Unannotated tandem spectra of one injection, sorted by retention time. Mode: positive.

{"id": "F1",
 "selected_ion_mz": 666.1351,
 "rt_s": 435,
 "peaks": [[133.085, 999], [177.112, 784], [124.080, 570], [146.093, 436], [102.066, 403], [155.098, 366], [221.138, 344], [199.125, 258], [168.107, 234], [326.244, 229], [265.165, 214], [243.151, 192], [166.090, 156], [144.077, 131], [190.120, 106], [131.070, 104], [287.177, 90], [175.097, 88], [188.102, 84], [439.327, 82], [299.730, 77], [134.090, 76]]}

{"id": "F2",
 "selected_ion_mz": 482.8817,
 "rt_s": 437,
 "peaks": [[100.111, 999], [340.260, 589], [354.275, 450], [156.102, 346], [142.086, 262], [227.175, 190], [128.106, 183], [482.887, 142], [199.181, 140], [114.091, 123], [368.291, 106], [341.263, 90], [213.160, 90], [355.279, 84], [326.244, 71], [241.191, 70], [269.186, 70], [283.202, 69], [369.802, 65], [185.164, 64], [101.114, 64], [133.086, 51]]}

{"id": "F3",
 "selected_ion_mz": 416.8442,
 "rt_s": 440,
 "peaks": [[407.843, 999], [416.848, 610], [408.345, 545], [219.113, 507], [399.329, 455], [399.831, 248], [100.111, 208], [354.276, 201], [387.827, 180], [408.844, 171], [131.117, 156], [297.734, 156], [191.118, 130], [244.202, 123], [129.102, 115], [340.261, 94], [123.116, 78], [400.332, 76], [220.117, 72], [95.085, 67], [234.183, 67], [409.842, 67]]}

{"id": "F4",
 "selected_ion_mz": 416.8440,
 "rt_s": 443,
 "peaks": [[407.843, 999], [416.849, 633], [219.112, 630], [408.344, 522], [276.134, 450], [163.087, 369], [399.330, 304], [189.066, 257], [207.077, 229], [304.129, 208], [100.111, 190], [399.831, 157], [131.117, 155], [191.118, 133], [354.277, 124], [408.845, 123], [387.827, 121], [298.790, 108], [297.733, 107], [340.259, 95], [220.116, 92], [388.328, 76]]}

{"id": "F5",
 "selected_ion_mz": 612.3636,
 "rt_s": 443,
 "peaks": [[302.150, 999], [312.135, 824], [498.213, 418], [285.123, 399], [241.118, 371], [159.092, 362], [585.281, 201], [133.085, 197], [373.166, 177], [303.153, 168], [427.198, 167], [313.138, 163], [470.219, 155], [499.217, 140], [177.112, 136], [284.140, 130], [124.080, 103], [257.128, 87], [102.066, 81], [586.284, 74], [345.171, 73], [155.098, 70]]}

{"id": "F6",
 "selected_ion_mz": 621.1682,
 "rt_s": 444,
 "peaks": [[133.085, 999], [177.112, 725], [124.080, 520], [146.093, 447], [102.066, 416], [221.139, 368], [155.099, 330], [199.125, 236], [168.107, 193], [265.164, 188], [166.090, 188], [243.151, 159], [144.076, 131], [190.121, 128], [188.103, 114], [210.117, 110], [117.090, 97], [131.070, 95], [254.143, 80], [613.277, 66], [134.089, 63], [232.130, 58]]}

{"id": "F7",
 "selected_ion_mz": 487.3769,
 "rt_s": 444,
 "peaks": [[100.111, 999], [354.275, 484], [156.102, 460], [340.259, 439], [128.107, 227], [368.291, 183], [227.176, 161], [199.181, 117], [142.086, 96], [283.201, 96], [241.191, 87], [355.279, 82], [341.263, 80], [224.165, 69], [382.307, 65], [101.115, 65], [376.810, 61], [213.160, 54], [114.090, 47], [431.842, 45], [185.165, 43], [369.294, 39]]}

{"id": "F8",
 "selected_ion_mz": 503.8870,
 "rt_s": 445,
 "peaks": [[100.111, 999], [156.101, 488], [340.259, 475], [354.274, 464], [142.086, 428], [227.175, 380], [133.085, 298], [128.106, 289], [102.066, 239], [199.180, 217], [279.170, 198], [124.080, 194], [114.091, 172], [368.289, 160], [283.201, 160], [448.848, 129], [155.100, 127], [146.094, 127], [213.158, 122], [355.278, 122], [177.113, 111], [503.892, 109]]}

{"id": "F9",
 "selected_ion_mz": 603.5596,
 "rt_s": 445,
 "peaks": [[133.085, 999], [177.112, 596], [102.066, 459], [124.080, 437], [146.093, 406], [155.098, 311], [221.138, 301], [199.126, 214], [168.107, 211], [144.077, 188], [265.164, 185], [600.469, 175], [243.151, 155], [166.091, 148], [340.259, 126], [188.102, 115], [117.091, 113], [232.130, 111], [190.119, 104], [210.117, 95], [302.150, 86], [212.133, 77]]}

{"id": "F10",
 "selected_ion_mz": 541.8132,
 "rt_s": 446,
 "peaks": [[133.085, 999], [102.067, 697], [124.080, 662], [177.112, 477], [155.099, 355], [146.093, 345], [312.228, 300], [168.106, 191], [221.138, 170], [430.306, 125], [425.312, 117], [199.125, 108], [144.076, 98], [430.807, 78], [188.102, 75], [134.089, 74], [190.119, 73], [166.090, 73], [243.152, 66], [131.070, 55], [117.090, 54], [340.259, 49]]}

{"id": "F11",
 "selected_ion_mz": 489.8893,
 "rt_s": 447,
 "peaks": [[100.111, 999], [354.275, 573], [156.102, 371], [340.259, 273], [128.106, 208], [227.175, 159], [489.894, 141], [368.291, 140], [142.086, 123], [199.181, 114], [355.279, 99], [283.202, 84], [241.191, 73], [376.810, 69], [114.090, 67], [341.263, 64], [133.085, 62], [101.114, 59], [102.066, 48], [224.165, 47], [467.358, 37], [269.186, 33]]}

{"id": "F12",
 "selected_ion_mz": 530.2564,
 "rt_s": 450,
 "peaks": [[100.111, 999], [133.085, 549], [102.066, 542], [124.080, 369], [340.260, 325], [354.275, 270], [128.106, 251], [177.112, 227], [146.093, 176], [227.176, 155], [142.086, 153], [156.102, 150], [114.091, 124], [144.075, 121], [210.149, 117], [224.164, 110], [213.160, 109], [199.181, 108], [129.102, 101], [166.090, 94], [155.099, 92], [117.090, 81]]}

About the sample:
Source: Photorhabdus or Xenorhabdus
Instrument: impact
Preparation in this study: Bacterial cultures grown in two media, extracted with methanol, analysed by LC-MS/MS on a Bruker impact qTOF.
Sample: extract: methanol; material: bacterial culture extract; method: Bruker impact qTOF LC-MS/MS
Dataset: PhotoXeno Thai screen
Repository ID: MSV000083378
